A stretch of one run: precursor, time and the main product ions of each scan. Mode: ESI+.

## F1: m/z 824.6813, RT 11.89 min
m/z 145.1063 <75>  153.0874 <73>  203.1752 <68>  227.1271 <66>  232.1425 <74>  233.1741 <71>  255.2315 <1000>  256.2332 <115>  267.1329 <67>  277.0989 <70>  284.2637 <83>  296.1215 <68>  307.1143 <67>  309.2024 <67>  321.1570 <71>  337.1082 <124>  387.3072 <106>  413.3874 <68>  468.3153 <68>  469.2915 <75>  542.3723 <93>  544.3934 <65>  553.3520 <65>  565.4051 <86>  567.4473 <92>  822.5820 <81>  822.6500 <211>  824.6816 <156>

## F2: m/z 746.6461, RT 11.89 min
m/z 107.0850 <78>  149.1298 <87>  175.1289 <104>  207.1398 <62>  226.9465 <73>  239.1551 <64>  291.2739 <72>  309.2792 <1000>  310.2781 <115>  322.1990 <66>  331.2102 <85>  337.1002 <139>  338.1032 <157>  369.3234 <63>  380.2410 <70>  389.2565 <105>  409.7840 <78>  410.2584 <77>  467.3035 <99>  467.8092 <112>  525.3606 <94>  612.9196 <67>  676.5812 <159>  698.5751 <62>  737.5211 <86>  743.5596 <78>  744.5894 <132>  744.8388 <407>

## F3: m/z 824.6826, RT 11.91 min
m/z 83.0836 <82>  90.0670 <78>  113.1320 <83>  114.1357 <60>  151.1112 <95>  173.1392 <69>  183.2076 <63>  189.0876 <59>  226.9617 <78>  255.2298 <1000>  256.2039 <60>  264.1364 <82>  283.2675 <82>  287.2313 <64>  291.1946 <73>  337.1012 <109>  395.3595 <72>  415.2462 <81>  485.2881 <72>  511.4211 <114>  512.4155 <76>  539.3546 <138>  741.5562 <80>  821.5369 <62>  821.5947 <104>  822.6570 <100>  822.9046 <107>  824.6722 <130>

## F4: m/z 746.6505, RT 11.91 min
m/z 81.0710 <65>  186.1235 <72>  283.2642 <68>  309.2772 <1000>  310.2761 <221>  311.2980 <118>  322.1995 <112>  337.1073 <176>  338.1009 <88>  389.2534 <103>  409.2633 <227>  409.7726 <109>  429.7796 <96>  437.7689 <70>  438.2855 <83>  447.2986 <69>  463.3164 <75>  505.3272 <96>  554.8943 <107>  612.4127 <72>  621.4291 <77>  622.4326 <96>  676.5839 <96>  679.4400 <66>  743.5448 <75>  743.5886 <130>  744.5818 <73>  744.8414 <283>

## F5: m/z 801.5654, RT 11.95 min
m/z 99.0810 <399>  115.0742 <374>  117.0899 <892>  157.1210 <676>  175.1323 <1000>  186.1217 <628>  233.1714 <970>  244.1643 <333>  291.2158 <636>  337.0994 <283>  389.2536 <308>  438.2897 <382>  438.7831 <286>  447.2958 <764>  448.3017 <264>  467.8047 <316>  496.3267 <389>  505.3292 <319>  583.9022 <461>  621.4105 <417>  679.4595 <569>  680.4565 <458>  737.4991 <285>  738.5073 <324>  795.5428 <360>  796.5499 <332>  799.6257 <405>  801.5714 <468>

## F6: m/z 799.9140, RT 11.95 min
m/z 115.0767 <177>  117.0929 <446>  157.1226 <580>  175.1323 <754>  206.1348 <149>  215.1418 <269>  233.1722 <1000>  244.1589 <151>  273.1845 <177>  291.2139 <254>  292.2144 <149>  371.2402 <195>  389.2555 <177>  409.7602 <185>  447.2941 <387>  467.3063 <281>  505.3325 <162>  506.3378 <164>  563.3780 <254>  621.4192 <289>  674.5193 <163>  679.4576 <450>  680.4591 <193>  737.5003 <427>  738.5052 <308>  795.5349 <193>  796.6082 <184>  797.5921 <366>

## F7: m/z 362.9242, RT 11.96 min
m/z 83.0042 <64>  91.0569 <122>  105.0333 <667>  106.0366 <95>  149.1321 <65>  158.9628 <93>  163.0740 <1000>  164.0775 <303>  165.0775 <146>  195.0277 <89>  226.1192 <67>  243.1001 <591>  278.1346 <83>  291.0856 <94>  361.1888 <99>

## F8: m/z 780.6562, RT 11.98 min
m/z 91.0527 <64>  99.0799 <56>  105.0675 <54>  121.0993 <54>  129.0769 <56>  176.1410 <60>  179.1121 <72>  211.1379 <71>  235.1717 <72>  249.1088 <55>  255.2300 <1000>  256.2337 <252>  260.2051 <54>  283.2621 <104>  297.2769 <76>  331.2161 <56>  340.3321 <69>  353.2359 <61>  355.2763 <61>  358.2682 <59>  367.2146 <59>  484.4003 <54>  735.5579 <62>  777.5561 <54>  777.6073 <192>  777.6724 <107>  778.5975 <146>  778.7046 <58>

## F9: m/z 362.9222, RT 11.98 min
m/z 105.0330 <567>  106.0383 <44>  125.0925 <67>  158.9644 <160>  163.0747 <1000>  163.1143 <61>  164.0821 <258>  165.0772 <78>  243.0998 <69>  324.3592 <44>  361.2096 <71>

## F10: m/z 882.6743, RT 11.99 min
m/z 88.0493 <391>  105.0697 <362>  115.0889 <369>  121.0653 <447>  157.1004 <321>  157.1492 <384>  167.0690 <443>  176.1337 <362>  226.9552 <524>  237.1843 <535>  238.1225 <380>  251.1676 <513>  283.2439 <384>  289.1513 <380>  351.2011 <380>  352.9002 <358>  496.8417 <351>  499.4123 <417>  522.3185 <391>  555.6720 <402>  663.5722 <365>  706.7496 <369>  738.4983 <347>  790.4221 <328>  879.6582 <761>  879.7313 <340>  880.6895 <1000>  880.7914 <325>

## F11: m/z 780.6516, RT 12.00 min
m/z 135.1082 <65>  145.0954 <64>  183.2082 <69>  193.1256 <86>  213.1310 <61>  255.2310 <1000>  256.2348 <199>  283.2624 <232>  295.2538 <61>  297.2787 <133>  298.2160 <61>  298.2802 <75>  309.2780 <70>  316.1096 <66>  318.2075 <61>  337.0960 <96>  357.2474 <98>  413.3369 <70>  495.3112 <123>  553.4253 <69>  554.8749 <72>  643.4683 <70>  645.4410 <62>  717.5474 <71>  720.6202 <66>  777.5952 <133>  778.5896 <231>  780.6583 <154>

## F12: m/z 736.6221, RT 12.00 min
m/z 117.0957 <124>  165.0932 <93>  175.1305 <142>  177.1100 <74>  233.1706 <93>  243.1811 <70>  255.2301 <1000>  256.2356 <99>  283.2642 <395>  297.2770 <161>  313.1973 <76>  337.1081 <102>  339.3275 <65>  411.3633 <79>  451.2832 <141>  453.2931 <104>  454.2994 <161>  455.3241 <69>  554.3871 <73>  563.3687 <73>  600.4730 <67>  602.5115 <82>  672.5876 <100>  679.4684 <70>  733.5789 <90>  734.5716 <138>  734.6406 <68>  736.6220 <72>

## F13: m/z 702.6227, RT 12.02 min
m/z 113.0968 <41>  133.1055 <54>  175.1352 <48>  189.1604 <42>  226.9500 <123>  233.1140 <43>  235.0744 <58>  239.1225 <42>  270.9726 <47>  307.2002 <45>  309.2107 <47>  309.2774 <1000>  309.3214 <50>  310.2842 <140>  311.2946 <189>  353.3076 <43>  361.2444 <88>  365.1374 <325>  387.2374 <48>  398.2514 <45>  401.2244 <73>  408.3027 <44>  493.5259 <48>  631.4788 <51>  699.5591 <109>  700.5183 <93>  700.5779 <85>  702.6170 <41>

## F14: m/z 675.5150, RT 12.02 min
m/z 283.2635 <429>  284.2639 <104>  337.1052 <458>  365.1338 <1000>  673.5052 <41>  675.5101 <167>

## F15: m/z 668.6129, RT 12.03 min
m/z 151.1144 <145>  217.1181 <191>  283.2627 <360>  309.2886 <194>  311.2928 <791>  325.2106 <176>  332.2087 <131>  365.1345 <168>  366.1351 <128>  383.2196 <289>  389.2507 <132>  409.2627 <208>  438.7905 <298>  447.2885 <238>  506.3310 <134>  525.3532 <262>  554.8682 <132>  563.3818 <208>  564.3762 <195>  602.5090 <237>  621.4214 <171>  622.4186 <167>  665.5608 <1000>  666.1914 <191>  666.5654 <805>  666.7941 <220>  667.1121 <302>  668.6134 <339>

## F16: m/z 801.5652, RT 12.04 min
m/z 115.0729 <241>  117.0912 <1000>  166.1249 <215>  175.1327 <536>  215.1416 <276>  233.1731 <313>  234.1727 <193>  291.2155 <269>  302.2060 <270>  313.1969 <269>  389.2540 <370>  425.3088 <302>  438.2897 <181>  447.2901 <553>  467.3052 <518>  467.8102 <195>  496.8379 <229>  505.3344 <534>  554.8609 <159>  563.3701 <263>  610.4501 <228>  621.4218 <337>  641.4345 <179>  679.4573 <376>  737.4985 <359>  738.4920 <167>  795.5399 <526>  796.5480 <164>

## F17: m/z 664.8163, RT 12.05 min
m/z 115.0763 <216>  117.0905 <721>  157.1243 <401>  175.1320 <1000>  226.9499 <159>  233.1736 <848>  273.1826 <177>  291.2157 <332>  309.2784 <197>  310.2823 <170>  311.2955 <346>  325.2034 <276>  331.2216 <175>  349.2586 <157>  365.1356 <381>  367.2693 <171>  380.2457 <241>  389.2488 <291>  445.2783 <196>  447.2892 <745>  448.2893 <153>  467.3109 <153>  505.3295 <569>  511.4073 <184>  563.3720 <399>  619.3955 <175>  621.4171 <386>  661.4954 <212>

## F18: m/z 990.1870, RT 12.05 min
m/z 101.0983 <120>  115.0769 <202>  175.1330 <336>  197.1097 <120>  215.1597 <130>  244.1694 <99>  265.1745 <99>  273.1911 <157>  301.7113 <125>  302.2063 <164>  322.7373 <109>  407.2947 <121>  447.2944 <223>  476.3418 <116>  563.3812 <130>  619.4120 <106>  621.4313 <259>  679.4692 <187>  737.5015 <106>  795.5421 <171>  854.5905 <120>  986.2225 <120>  986.7421 <161>  987.1997 <868>  987.7076 <927>  988.2084 <420>  988.6841 <323>  990.1940 <1000>

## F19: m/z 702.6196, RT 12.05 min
m/z 84.0816 <62>  91.0568 <53>  121.0940 <53>  177.1430 <44>  180.1458 <52>  191.1048 <85>  211.0927 <49>  226.9537 <87>  273.1894 <57>  283.2631 <61>  283.3398 <52>  287.2028 <52>  309.2764 <1000>  310.2896 <143>  311.2917 <108>  329.2370 <62>  334.1635 <57>  365.1350 <362>  380.3367 <62>  395.3700 <53>  401.2329 <51>  617.4811 <48>  631.4730 <54>  634.4845 <50>  699.5443 <97>  699.5898 <57>  699.6285 <55>  700.5441 <149>

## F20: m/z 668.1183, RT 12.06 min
m/z 157.1163 <213>  186.1199 <233>  215.1390 <204>  226.9489 <170>  233.1736 <461>  283.2569 <235>  311.2926 <197>  313.1957 <334>  325.1957 <325>  351.2228 <176>  365.1328 <452>  366.1368 <187>  380.2438 <172>  389.2521 <362>  438.2803 <203>  447.2965 <386>  448.2845 <177>  467.3111 <279>  505.3338 <355>  511.4083 <284>  512.4174 <218>  516.3450 <166>  563.3813 <268>  621.4175 <403>  664.5498 <997>  665.5558 <1000>  666.5627 <511>  668.1204 <728>

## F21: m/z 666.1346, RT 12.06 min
m/z 115.0747 <78>  117.0904 <114>  175.1327 <167>  186.1234 <103>  215.1422 <66>  233.1748 <122>  313.2003 <46>  325.1953 <43>  365.1342 <51>  371.2409 <54>  389.2488 <67>  409.7645 <43>  447.2958 <104>  448.2936 <45>  505.3354 <98>  506.3413 <43>  511.4129 <44>  563.3710 <65>  621.4203 <96>  663.5518 <1000>  664.5563 <408>

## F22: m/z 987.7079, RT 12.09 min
m/z 99.0800 <162>  117.0895 <508>  157.1224 <551>  159.1408 <159>  175.1309 <607>  186.1214 <237>  206.1395 <175>  215.1438 <242>  233.1725 <516>  273.1876 <383>  282.1899 <276>  291.2165 <353>  302.2067 <352>  302.7112 <154>  309.2416 <164>  331.2182 <164>  386.7934 <166>  523.3817 <165>  563.3735 <160>  599.4426 <171>  621.4258 <175>  679.4533 <254>  737.4927 <417>  795.5456 <287>  984.7242 <328>  985.2236 <459>  985.7352 <475>  987.7109 <1000>

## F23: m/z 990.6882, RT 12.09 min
m/z 101.0949 <124>  115.0705 <143>  117.0902 <415>  159.1379 <192>  215.1425 <211>  233.1729 <101>  244.1632 <210>  256.1556 <101>  273.1885 <114>  302.2061 <125>  313.2002 <110>  389.2489 <136>  476.3418 <110>  563.3816 <117>  679.4592 <128>  737.5026 <258>  738.4944 <103>  795.5283 <103>  853.5948 <141>  969.6550 <149>  979.1907 <180>  986.7076 <169>  987.2115 <412>  987.7120 <1000>  988.2197 <502>  988.7075 <403>  989.1749 <201>  990.6932 <818>

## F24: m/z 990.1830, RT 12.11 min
m/z 99.0795 <186>  101.0971 <122>  117.0898 <311>  157.1179 <234>  175.1316 <223>  215.1517 <216>  233.1691 <119>  235.1558 <118>  244.1621 <109>  252.1955 <114>  273.1833 <151>  274.1877 <142>  291.2132 <160>  302.2055 <287>  322.2214 <122>  360.2434 <196>  360.7530 <113>  389.2517 <116>  465.3322 <118>  505.3424 <155>  564.4008 <108>  911.6348 <114>  985.7128 <136>  986.1943 <110>  987.2005 <677>  987.7118 <884>  988.2038 <737>  990.1924 <1000>

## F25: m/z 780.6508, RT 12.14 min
m/z 119.0796 <54>  133.0889 <78>  141.1628 <53>  188.1115 <48>  189.1649 <47>  197.1322 <43>  207.1060 <46>  213.1617 <45>  228.2048 <58>  255.2318 <1000>  256.2346 <147>  257.2400 <70>  271.2584 <103>  280.2664 <49>  283.2589 <95>  284.2698 <49>  297.2766 <66>  371.2187 <50>  421.3453 <53>  437.2171 <54>  497.3226 <58>  498.3418 <51>  525.3683 <76>  590.5211 <43>  776.5936 <51>  777.5838 <71>  778.6172 <57>  780.6546 <288>

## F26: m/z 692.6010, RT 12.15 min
m/z 105.0785 <91>  133.0991 <68>  157.1140 <106>  158.9587 <95>  161.1266 <71>  172.1013 <70>  177.1183 <84>  200.9501 <78>  201.1605 <77>  206.1895 <83>  227.1793 <89>  247.1666 <85>  255.2298 <1000>  256.2370 <169>  266.1772 <72>  283.2604 <552>  297.2722 <177>  301.3261 <68>  311.2871 <106>  337.0979 <82>  383.2214 <194>  409.2598 <114>  439.7898 <79>  520.5931 <77>  608.5414 <71>  619.4169 <113>  667.7806 <225>  668.1175 <257>

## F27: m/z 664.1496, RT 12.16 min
m/z 115.0761 <360>  117.0912 <533>  157.1230 <346>  175.1327 <1000>  186.1235 <389>  233.1741 <883>  244.1654 <230>  273.1840 <315>  291.2148 <365>  302.2050 <184>  313.1973 <205>  331.2055 <195>  380.2435 <369>  389.2536 <646>  409.2647 <269>  425.3084 <242>  438.2854 <324>  438.7851 <204>  447.2897 <870>  448.2949 <297>  467.3057 <306>  503.3145 <186>  505.3371 <600>  561.3624 <232>  563.3766 <592>  564.3776 <258>  621.4216 <681>  661.4670 <188>

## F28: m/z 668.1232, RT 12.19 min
m/z 115.0738 <183>  117.0900 <496>  157.1219 <327>  175.1315 <478>  186.1230 <413>  215.1481 <265>  233.1784 <313>  331.2084 <271>  351.2242 <182>  380.2406 <339>  380.7486 <195>  389.2481 <579>  409.2685 <292>  409.7673 <250>  438.2859 <349>  438.7827 <236>  445.2802 <190>  447.2917 <789>  448.2977 <243>  467.3073 <332>  496.3279 <245>  505.3297 <386>  563.3769 <593>  621.4131 <318>  664.5614 <586>  665.5604 <690>  666.5643 <245>  668.1204 <1000>

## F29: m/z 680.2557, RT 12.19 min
m/z 283.2615 <45>  337.1031 <542>  338.1094 <125>  365.1357 <1000>  366.1372 <193>  367.1413 <40>

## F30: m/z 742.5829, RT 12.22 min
m/z 115.0739 <113>  158.9637 <109>  177.1385 <119>  186.1175 <104>  209.1523 <129>  226.9503 <115>  241.1968 <162>  243.2092 <182>  257.2365 <263>  277.2155 <110>  283.2544 <125>  333.2200 <119>  351.2108 <107>  371.2399 <100>  403.2366 <125>  411.3590 <125>  429.2622 <175>  457.3045 <123>  466.3047 <107>  505.3383 <115>  565.3869 <107>  612.4205 <99>  621.4133 <169>  622.4146 <102>  738.6239 <151>  739.5957 <648>  740.6039 <403>  742.5833 <1000>

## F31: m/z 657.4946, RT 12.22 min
m/z 175.1292 <43>  309.2786 <1000>  310.2812 <293>  311.2836 <59>  389.2412 <41>  459.3686 <71>  505.3431 <42>  563.3746 <46>  654.5238 <78>  655.4894 <58>  655.5399 <57>

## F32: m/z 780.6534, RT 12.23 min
m/z 85.0660 <45>  92.0555 <54>  109.1024 <40>  155.1129 <48>  168.0776 <53>  227.1194 <44>  233.0276 <45>  255.2301 <1000>  256.2370 <227>  277.1815 <49>  283.2635 <104>  344.2220 <43>  496.3509 <50>  497.3527 <49>  777.5781 <56>  777.6251 <59>  778.5565 <84>  780.6544 <173>

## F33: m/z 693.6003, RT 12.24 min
m/z 165.1320 <44>  179.1404 <49>  195.1458 <44>  195.9719 <45>  207.1329 <68>  219.1002 <41>  255.2314 <1000>  256.2337 <169>  283.2581 <72>  305.1761 <41>  383.2161 <76>  496.3419 <42>  525.3567 <52>  535.3520 <42>  564.3837 <58>  632.4738 <41>  667.4600 <156>  667.7871 <92>  668.0010 <43>  668.1454 <42>  693.5953 <41>

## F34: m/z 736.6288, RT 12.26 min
m/z 133.0971 <60>  147.0253 <45>  161.1313 <50>  255.2319 <1000>  256.2339 <227>  283.2595 <55>  297.2793 <139>  337.2420 <42>  453.3088 <50>  552.4533 <41>  733.5646 <47>  733.6391 <50>  734.6069 <49>

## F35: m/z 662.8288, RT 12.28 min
m/z 117.0919 <578>  157.1228 <432>  175.1321 <1000>  186.1237 <368>  195.1472 <201>  215.1472 <245>  215.1597 <262>  233.1740 <943>  244.1636 <252>  273.1910 <266>  291.2161 <354>  302.2091 <219>  309.2242 <168>  309.2756 <203>  310.2805 <193>  311.2935 <334>  313.1944 <171>  389.2483 <592>  409.2683 <223>  425.3119 <177>  438.2910 <196>  447.2917 <852>  467.3109 <306>  503.3177 <178>  505.3327 <741>  563.3760 <813>  564.3812 <238>  621.4135 <636>

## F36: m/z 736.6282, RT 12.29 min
m/z 133.0874 <56>  175.1288 <44>  255.2303 <1000>  256.2325 <180>  283.2640 <116>  297.2791 <53>  453.2939 <41>  736.6207 <95>

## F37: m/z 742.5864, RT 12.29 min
m/z 97.0676 <131>  111.1136 <88>  117.0601 <82>  157.1215 <89>  175.1314 <167>  215.0231 <87>  226.9518 <234>  229.1921 <87>  231.1323 <103>  256.2350 <109>  271.1338 <84>  302.2051 <102>  333.2997 <101>  345.2519 <114>  397.3801 <121>  447.2896 <204>  454.3031 <103>  455.3075 <107>  459.2717 <109>  505.3326 <147>  537.4716 <90>  619.8959 <86>  646.9831 <114>  739.0103 <151>  739.5983 <454>  740.5707 <250>  740.6183 <190>  742.5860 <1000>

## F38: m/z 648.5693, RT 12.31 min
m/z 255.2284 <118>  337.1025 <1000>  338.1069 <113>

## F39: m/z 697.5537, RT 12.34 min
m/z 111.0843 <40>  151.1091 <36>  176.1489 <38>  178.1125 <39>  183.0994 <39>  250.1507 <36>  256.2311 <120>  259.1288 <35>  262.8560 <35>  307.2635 <62>  309.2701 <39>  337.0969 <113>  377.2711 <39>  387.2486 <103>  411.2523 <38>  413.3064 <51>  415.2852 <68>  497.3542 <47>  503.6633 <34>  529.4212 <37>  627.4252 <48>  629.5198 <36>  630.5001 <35>  631.4659 <83>  681.6479 <41>  695.4937 <39>  695.5807 <214>  697.5563 <1000>

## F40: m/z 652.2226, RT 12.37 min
m/z 337.1036 <1000>  338.1074 <227>

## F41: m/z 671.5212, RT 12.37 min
m/z 163.0743 <59>  191.1348 <53>  227.1416 <60>  263.1282 <57>  283.2582 <102>  284.2713 <61>  310.2833 <109>  311.2908 <276>  359.2141 <64>  366.1349 <63>  387.2492 <1000>  388.2497 <212>  564.1840 <134>  602.5117 <111>  636.5852 <110>  639.4372 <50>  667.4584 <99>  667.7877 <559>  668.1137 <551>  668.1821 <50>  668.2203 <60>  668.4550 <635>  668.6070 <69>  668.7933 <393>  669.1308 <113>  669.4603 <71>  669.5549 <92>  671.5158 <956>

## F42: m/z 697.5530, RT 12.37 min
m/z 115.0752 <42>  123.1215 <50>  125.0924 <38>  163.0725 <47>  253.1901 <40>  256.2349 <69>  259.1634 <38>  267.1651 <53>  272.2063 <36>  299.2061 <50>  301.2133 <38>  314.2654 <34>  337.1007 <43>  359.2133 <55>  383.2121 <38>  387.2479 <115>  411.2612 <40>  425.2817 <40>  442.2860 <36>  505.3350 <39>  563.3908 <35>  627.4349 <74>  631.4584 <56>  690.4740 <34>  695.5144 <185>  695.5681 <84>  695.6068 <65>  697.5569 <1000>

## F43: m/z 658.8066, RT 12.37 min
m/z 108.0864 <85>  115.0737 <89>  175.1309 <141>  215.1694 <60>  216.9224 <63>  226.9435 <59>  233.1861 <107>  283.2626 <112>  291.2161 <68>  309.2778 <1000>  310.2864 <118>  311.2983 <309>  343.2206 <88>  347.2310 <58>  349.2604 <82>  367.2654 <55>  369.2503 <54>  371.2407 <115>  389.2489 <101>  425.3094 <57>  447.2907 <108>  505.3340 <81>  545.3645 <53>  591.4986 <68>  621.4510 <54>  626.5148 <56>  655.4998 <68>  656.5211 <103>

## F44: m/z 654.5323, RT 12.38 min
m/z 283.2654 <70>  309.2759 <74>  337.1022 <1000>  338.1081 <357>  343.2232 <43>  369.2393 <121>  651.5469 <63>  654.5306 <170>

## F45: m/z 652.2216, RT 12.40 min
m/z 255.2326 <43>  337.1025 <1000>  338.1067 <201>

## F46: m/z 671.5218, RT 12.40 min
m/z 121.0641 <90>  233.1863 <98>  245.1356 <114>  281.2560 <103>  283.2732 <124>  301.1800 <134>  309.2865 <125>  311.3008 <127>  325.1885 <90>  326.1970 <133>  331.2053 <87>  333.1577 <135>  358.1968 <91>  386.2289 <90>  387.2490 <1000>  388.2596 <227>  389.2563 <180>  529.3478 <86>  667.4598 <131>  667.7858 <906>  668.1219 <897>  668.4560 <694>  668.6204 <122>  668.7827 <316>  669.1103 <130>  669.5089 <250>  669.5861 <163>  671.5256 <886>

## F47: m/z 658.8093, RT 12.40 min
m/z 117.0882 <144>  146.1093 <55>  166.1229 <99>  175.1332 <123>  177.1115 <68>  215.1663 <57>  233.1727 <187>  273.1909 <62>  291.2129 <62>  309.2782 <1000>  310.2860 <136>  311.2901 <294>  343.2218 <152>  344.1957 <47>  365.1400 <50>  367.2722 <56>  369.2630 <47>  377.3296 <45>  389.2493 <47>  447.2836 <49>  467.2974 <48>  483.3479 <54>  505.3346 <71>  528.4468 <52>  563.3757 <56>  627.5025 <52>  655.5282 <89>  656.5450 <111>

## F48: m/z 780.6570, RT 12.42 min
m/z 123.0828 <86>  124.0840 <90>  127.1500 <74>  152.1114 <85>  159.1126 <86>  175.9576 <69>  195.1211 <118>  209.1147 <81>  211.2028 <85>  216.8977 <73>  227.1548 <86>  233.1720 <121>  249.0507 <72>  255.2321 <1000>  256.2359 <166>  257.2386 <72>  277.2116 <89>  283.2573 <88>  361.2248 <74>  379.7256 <91>  387.3085 <92>  431.3094 <84>  568.8844 <99>  710.5411 <79>  776.5968 <111>  777.6005 <358>  778.5942 <114>  778.6547 <105>

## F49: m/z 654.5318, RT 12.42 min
m/z 337.1022 <1000>  338.1066 <365>  339.1118 <53>  369.2416 <76>  651.5477 <116>  652.5550 <58>  654.5327 <168>

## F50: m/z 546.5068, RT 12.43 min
m/z 91.0539 <51>  151.1103 <80>  176.0368 <62>  190.0214 <53>  227.1971 <96>  255.0048 <46>  255.2322 <43>  259.0902 <49>  259.1773 <66>  282.2823 <47>  283.2625 <1000>  284.2658 <117>  337.1080 <327>  338.1105 <96>  365.1347 <49>  366.1926 <46>  367.3431 <43>  432.9630 <51>  528.4091 <46>  544.4747 <53>

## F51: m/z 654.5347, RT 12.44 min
m/z 309.2784 <68>  337.1026 <1000>  338.1054 <402>  339.1041 <47>  343.2241 <52>  369.2336 <63>  651.5464 <43>  652.5568 <68>  654.5306 <221>

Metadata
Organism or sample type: Homo sapiens
Acquired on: maXis
Study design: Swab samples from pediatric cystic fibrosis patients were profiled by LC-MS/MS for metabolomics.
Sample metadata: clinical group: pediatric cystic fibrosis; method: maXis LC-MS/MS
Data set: Pediatric CF samples
Keywords: Cystic fibrosis, pediatric
MassIVE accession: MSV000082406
